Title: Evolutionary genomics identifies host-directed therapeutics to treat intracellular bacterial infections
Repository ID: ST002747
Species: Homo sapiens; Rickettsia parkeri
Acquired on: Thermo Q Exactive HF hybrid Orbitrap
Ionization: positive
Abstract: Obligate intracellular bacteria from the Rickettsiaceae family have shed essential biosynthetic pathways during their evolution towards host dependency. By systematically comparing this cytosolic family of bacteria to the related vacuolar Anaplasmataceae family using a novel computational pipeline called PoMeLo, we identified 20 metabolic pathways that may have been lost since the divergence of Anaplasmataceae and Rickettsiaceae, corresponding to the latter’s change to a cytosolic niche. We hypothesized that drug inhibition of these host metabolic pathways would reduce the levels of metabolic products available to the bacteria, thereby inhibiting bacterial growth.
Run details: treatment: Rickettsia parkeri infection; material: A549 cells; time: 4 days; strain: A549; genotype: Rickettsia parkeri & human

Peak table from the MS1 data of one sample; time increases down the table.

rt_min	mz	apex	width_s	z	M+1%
6.47	153.0538	3.1e5	5	-	-
6.47	303.1059	2.3e5	4	-	-
6.48	174.0385	9.6e5	3	-	-
6.48	88.0757	6.7e5	13	-	-
6.48	114.0662	5.8e5	18	-	-
6.48	167.0814	3.4e5	6	-	-
6.48	331.1974	2.9e5	5	1	20
6.49	498.2826	1.8e6	3	1	27
6.49	118.0862	1.6e6	24	-	-
6.49	382.2194	1.5e6	2	1	13
6.49	141.1134	1.0e6	18	-	-
6.49	136.0618	9.0e5	11	-	-
6.49	313.1431	8.9e5	88	-	-
6.49	146.1651	8.6e5	4	1	9
6.49	164.1281	7.0e5	6	1	8
6.49	132.1019	7.0e5	18	1	9
6.49	83.0604	5.7e5	9	-	-
6.49	614.3296	4.6e5	3	1	26
6.49	597.3033	4.0e5	3	1	33
6.49	339.2891	3.4e5	3	-	-
6.49	499.2517	3.3e5	3	1	19
6.49	145.1334	3.3e5	3	-	-
6.49	617.3487	2.5e5	3	-	-
6.49	100.0757	2.0e6	3	-	-
6.49	461.3331	7.1e5	2	1	27
6.49	214.0990	4.3e5	6	-	-
6.49	275.2076	3.8e5	3	-	-
6.49	253.1522	3.7e5	3	-	-
6.49	232.1675	3.4e5	3	-	-
6.50	304.1653	1.6e6	3	1	18
6.51	509.3349	3.7e5	3	1	23
6.52	375.2235	2.7e5	3	-	-
6.52	612.3141	2.6e5	3	-	-
6.52	583.3238	2.7e6	3	1	28
6.52	618.3610	2.7e6	3	1	31
6.52	341.3047	2.9e5	3	-	-
6.52	269.0952	2.5e5	8	-	-
6.53	316.2229	4.0e5	3	-	-
6.54	229.0640	2.8e5	8	-	-
6.54	100.0757	2.0e6	10	-	-
